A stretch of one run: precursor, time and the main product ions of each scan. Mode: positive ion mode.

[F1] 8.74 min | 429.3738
> 55.055 201
> 57.071 506
> 69.071 519
> 71.086 456
> 81.071 766
> 83.086 394
> 85.102 277
> 95.086 732
> 97.102 306
> 107.086 208
> 109.102 381
> 111.117 203
> 121.102 182
> 123.117 232
> 135.117 194
> 145.102 188
> 147.117 234
> 149.097 171
> 157.102 183
> 159.117 235
> 163.112 259
> 165.092 999
> 173.133 173
> 175.112 490
> 191.107 190
> 311.295 182
> 411.363 374
> 429.375 500

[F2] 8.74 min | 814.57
> 447.219 42
> 461.234 78
> 462.239 57
> 507.280 85
> 534.265 250
> 535.272 999
> 536.275 485
> 537.278 47

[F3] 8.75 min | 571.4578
> 57.071 17
> 60.046 36
> 63.957 55
> 69.071 6
> 71.087 7
> 81.071 16
> 83.086 6
> 89.061 109
> 93.071 8
> 95.087 15
> 105.071 5
> 109.102 6
> 121.066 25
> 133.087 34
> 262.254 7
> 571.463 999

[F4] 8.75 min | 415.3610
> 57.071 150
> 69.071 81
> 71.087 110
> 81.071 78
> 83.087 97
> 85.102 69
> 95.087 124
> 97.102 90
> 107.087 52
> 109.102 62
> 121.103 56
> 135.082 49
> 135.118 41
> 149.097 50
> 151.077 999
> 152.080 52
> 159.118 57
> 165.092 46
> 175.113 63
> 177.092 274
> 191.108 331
> 205.124 133

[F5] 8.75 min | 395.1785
> 57.071 66
> 69.071 58
> 81.071 57
> 83.087 53
> 95.087 55
> 98.098 999
> 127.040 43
> 182.156 155
> 311.120 520
> 312.123 47

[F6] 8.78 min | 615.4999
> 55.055 234
> 57.071 234
> 67.055 497
> 69.071 508
> 79.055 269
> 81.071 735
> 83.086 421
> 89.060 999
> 93.071 459
> 95.086 781
> 97.102 278
> 105.070 277
> 107.086 338
> 109.102 492
> 119.086 328
> 121.102 471
> 123.117 219
> 131.086 220
> 133.086 392
> 133.101 355
> 135.117 397
> 145.101 248
> 147.117 296
> 149.133 207
> 159.117 202
> 161.133 289
> 173.133 244
> 187.149 203

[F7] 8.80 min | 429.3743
> 57.071 209
> 69.071 154
> 71.086 203
> 81.070 153
> 83.086 119
> 85.102 112
> 95.086 156
> 97.102 59
> 107.086 52
> 109.102 91
> 121.101 72
> 123.117 48
> 133.101 49
> 145.101 47
> 149.096 102
> 159.117 76
> 163.112 146
> 164.083 114
> 165.091 999
> 166.095 67
> 173.133 45
> 175.112 81
> 177.091 126
> 191.107 110
> 205.122 143
> 219.139 43
> 311.295 105
> 429.372 42

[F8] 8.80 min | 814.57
> 447.218 46
> 461.234 82
> 462.237 68
> 507.278 82
> 508.280 41
> 534.264 263
> 535.271 999
> 536.274 511
> 537.277 51

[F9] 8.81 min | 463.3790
> 55.055 279
> 57.071 999
> 63.996 429
> 64.000 259
> 69.071 819
> 71.050 438
> 71.086 665
> 81.071 571
> 83.086 681
> 85.102 498
> 95.086 519
> 97.102 613
> 109.102 398
> 111.117 353
> 123.117 199
> 125.060 804
> 127.039 609
> 137.060 907
> 139.075 433
> 147.117 176
> 151.075 194
> 165.055 271
> 167.071 470
> 177.091 677
> 179.071 248
> 312.297 183
> 403.357 202
> 445.368 192

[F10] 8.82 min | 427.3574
> 55.055 305
> 57.071 158
> 64.092 53
> 69.071 428
> 71.086 93
> 81.070 136
> 83.086 999
> 84.089 42
> 95.086 81
> 97.102 129
> 107.086 47
> 109.102 58
> 121.101 49
> 165.091 139

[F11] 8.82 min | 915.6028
> 503.244 58
> 531.238 128
> 559.234 61
> 576.271 67
> 577.283 324
> 578.271 108
> 591.260 149
> 592.264 43
> 636.294 128
> 637.303 999
> 638.307 213

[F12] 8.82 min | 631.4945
> 55.055 274
> 67.055 715
> 69.071 495
> 71.086 812
> 79.055 431
> 81.070 980
> 83.086 564
> 91.055 267
> 93.070 799
> 95.086 883
> 97.102 214
> 99.081 631
> 105.070 381
> 107.086 588
> 109.101 413
> 119.086 299
> 121.101 452
> 133.101 301
> 135.117 454
> 139.075 371
> 147.117 253
> 149.133 263
> 151.112 378
> 161.133 431
> 179.143 999
> 195.138 171
> 277.216 367
> 403.359 222

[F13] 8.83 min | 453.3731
> 55.055 94
> 57.071 167
> 69.070 214
> 71.086 100
> 81.070 188
> 83.086 152
> 89.060 251
> 93.070 99
> 95.086 340
> 97.101 207
> 105.070 82
> 107.086 179
> 109.101 247
> 111.117 96
> 119.086 186
> 121.101 190
> 123.117 150
> 133.101 226
> 135.117 191
> 147.117 192
> 149.132 113
> 161.132 135
> 175.148 137
> 187.036 152
> 189.164 406
> 191.180 146
> 201.163 97
> 203.179 999

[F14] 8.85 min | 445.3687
> 55.055 154
> 57.071 403
> 69.071 404
> 71.086 264
> 81.071 153
> 83.086 267
> 85.102 148
> 93.070 94
> 95.086 190
> 97.102 224
> 107.086 104
> 109.102 120
> 111.117 146
> 121.101 79
> 137.060 237
> 139.075 393
> 149.096 114
> 151.076 188
> 165.055 228
> 165.091 166
> 177.091 999
> 179.070 155
> 181.086 79
> 189.127 79
> 193.086 76
> 203.107 93
> 399.363 76
> 403.357 170

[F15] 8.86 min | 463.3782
> 55.055 93
> 57.071 444
> 69.070 394
> 71.086 320
> 81.070 128
> 83.086 333
> 85.102 162
> 95.086 111
> 97.102 257
> 107.086 95
> 109.101 104
> 111.117 125
> 125.060 133
> 135.081 88
> 137.060 212
> 139.075 466
> 149.096 128
> 151.075 170
> 165.055 173
> 165.091 93
> 167.070 159
> 177.091 999
> 179.070 190
> 193.086 127
> 399.362 102
> 403.357 170
> 417.374 144
> 445.367 300

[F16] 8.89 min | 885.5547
> 519.241 45
> 547.235 999
> 548.238 219
> 607.256 201
> 608.259 43

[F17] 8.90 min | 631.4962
> 55.055 275
> 67.055 866
> 69.071 748
> 79.055 511
> 81.034 275
> 81.071 999
> 83.086 481
> 91.055 268
> 93.070 645
> 95.050 438
> 95.086 857
> 105.070 281
> 107.086 607
> 109.102 593
> 119.086 320
> 121.102 359
> 123.117 291
> 133.102 441
> 135.117 314
> 139.076 489
> 147.117 338
> 151.112 939
> 161.133 280
> 181.122 302
> 195.138 398
> 277.217 475
> 403.359 309
> 421.367 341

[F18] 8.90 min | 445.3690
> 55.055 253
> 57.071 535
> 67.055 141
> 69.071 817
> 71.086 396
> 79.055 88
> 81.070 458
> 83.086 561
> 85.102 186
> 93.070 244
> 95.086 469
> 97.102 433
> 107.086 284
> 109.101 331
> 111.081 200
> 111.117 257
> 121.101 205
> 123.117 162
> 135.117 216
> 137.060 97
> 139.075 999
> 149.133 177
> 151.075 164
> 163.148 142
> 165.055 231
> 165.091 290
> 177.091 118
> 203.107 83

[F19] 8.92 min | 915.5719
> 63.956 67
> 101.071 73
> 459.217 71
> 485.234 241
> 486.207 72
> 503.245 322
> 515.245 328
> 521.259 77
> 531.240 999
> 532.242 207
> 541.225 92
> 547.234 273
> 548.238 103
> 549.250 230
> 559.235 484
> 560.238 118
> 575.268 104
> 576.271 177
> 577.282 339
> 578.261 98
> 579.259 75
> 591.261 398
> 592.266 113
> 607.256 145
> 609.270 69
> 636.292 197
> 637.303 929
> 638.308 191

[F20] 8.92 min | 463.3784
> 55.055 83
> 57.071 386
> 64.095 231
> 69.071 475
> 71.086 322
> 81.070 216
> 83.086 328
> 85.102 293
> 95.086 209
> 97.102 330
> 109.101 104
> 111.117 103
> 121.101 83
> 125.060 179
> 137.060 413
> 139.075 492
> 149.096 98
> 151.075 223
> 165.055 232
> 165.091 111
> 167.071 88
> 177.091 999
> 179.070 359
> 203.107 104
> 399.362 87
> 403.357 182
> 417.372 285
> 445.371 349

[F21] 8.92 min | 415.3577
> 57.071 79
> 69.071 60
> 71.086 75
> 81.070 64
> 83.086 44
> 95.086 61
> 135.081 42
> 149.096 42
> 150.068 68
> 151.075 999
> 152.079 54
> 165.091 40
> 177.091 283
> 191.107 262
> 205.122 120

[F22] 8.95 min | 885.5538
> 519.240 42
> 547.234 999
> 548.237 212
> 579.260 42
> 607.255 205
> 608.258 50

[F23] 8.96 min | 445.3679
> 55.055 211
> 57.071 706
> 67.055 125
> 69.071 815
> 71.086 468
> 81.070 483
> 83.086 709
> 85.102 298
> 93.070 256
> 95.086 445
> 97.102 400
> 107.086 293
> 109.102 299
> 111.081 108
> 111.117 266
> 121.101 142
> 123.117 157
> 135.117 199
> 137.060 232
> 139.075 999
> 149.132 185
> 151.076 224
> 163.148 143
> 165.055 199
> 165.092 271
> 177.091 193
> 197.044 215
> 203.108 164

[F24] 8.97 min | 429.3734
> 55.055 105
> 57.071 377
> 69.071 304
> 71.086 295
> 81.071 223
> 83.086 183
> 85.102 196
> 95.086 298
> 97.102 184
> 107.086 109
> 109.102 176
> 111.117 101
> 119.086 118
> 121.102 111
> 123.081 105
> 123.117 122
> 133.102 110
> 145.101 117
> 147.117 100
> 149.096 148
> 157.102 97
> 159.117 117
> 163.112 179
> 165.091 999
> 175.112 188
> 177.091 134
> 191.107 160
> 205.123 170

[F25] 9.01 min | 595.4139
> 69.071 148
> 79.055 149
> 81.070 365
> 91.055 213
> 93.070 665
> 95.086 356
> 105.070 639
> 107.086 611
> 109.102 322
> 119.086 999
> 121.102 689
> 131.086 587
> 133.101 507
> 143.086 275
> 145.101 751
> 147.117 262
> 157.101 469
> 159.117 362
> 169.101 186
> 171.117 277
> 173.133 475
> 183.117 198
> 185.132 185
> 195.117 211
> 197.133 252
> 199.148 265
> 209.133 214
> 211.148 174

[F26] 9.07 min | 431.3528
> 55.055 56
> 57.071 328
> 69.071 128
> 71.086 264
> 81.070 98
> 83.086 88
> 85.102 142
> 95.086 103
> 97.102 67
> 109.102 55
> 151.075 342
> 164.083 68
> 165.055 145
> 165.091 390
> 166.094 126
> 167.070 999
> 168.074 52
> 175.075 58
> 177.091 72
> 179.071 75
> 179.107 59
> 181.086 53
> 189.091 100
> 191.107 61
> 193.086 144
> 203.107 68
> 205.122 62
> 207.102 160

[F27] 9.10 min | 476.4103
> 57.071 145
> 69.070 131
> 71.086 197
> 81.070 110
> 83.086 108
> 85.102 64
> 95.086 105
> 97.101 59
> 109.101 113
> 121.101 47
> 151.076 218
> 167.070 999
> 177.092 45
> 181.086 46
> 193.086 158
> 203.107 49
> 207.102 187
> 221.117 57

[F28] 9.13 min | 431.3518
> 55.055 41
> 57.071 292
> 69.071 110
> 71.086 245
> 81.070 89
> 83.086 81
> 85.102 131
> 95.086 97
> 97.102 47
> 109.101 60
> 137.060 70
> 151.075 332
> 165.055 151
> 165.091 213
> 166.094 50
> 167.070 999
> 168.073 51
> 175.075 53
> 177.091 67
> 179.070 81
> 179.107 61
> 181.086 67
> 189.091 103
> 193.086 149
> 203.107 85
> 207.102 127
> 217.122 52
> 221.117 47

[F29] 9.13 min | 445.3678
> 55.055 245
> 57.071 556
> 64.005 214
> 67.055 145
> 69.070 804
> 71.086 440
> 81.070 535
> 83.086 610
> 85.102 232
> 93.070 213
> 95.086 447
> 97.101 469
> 107.086 286
> 109.101 336
> 111.081 120
> 111.117 269
> 121.101 203
> 123.117 161
> 135.117 202
> 137.060 151
> 139.075 999
> 149.096 96
> 149.132 208
> 151.075 197
> 163.148 157
> 165.054 205
> 165.091 435
> 203.107 140

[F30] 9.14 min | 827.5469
> 69.070 51
> 461.196 59
> 475.212 156
> 476.218 62
> 493.260 75
> 503.246 65
> 521.255 507
> 522.258 85
> 548.241 296
> 549.249 999
> 550.252 189

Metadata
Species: Euphorbiaceae
Mass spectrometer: Q-Exactive Plus
Preparation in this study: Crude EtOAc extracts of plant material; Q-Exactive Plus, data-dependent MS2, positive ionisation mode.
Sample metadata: extract: ethyl acetate; method: Q-Exactive Plus, ddMS2, positive mode; setting: New Caledonia; material: plant crude extract
Title: New Caledonian Euphorbiaceae part1
Accession: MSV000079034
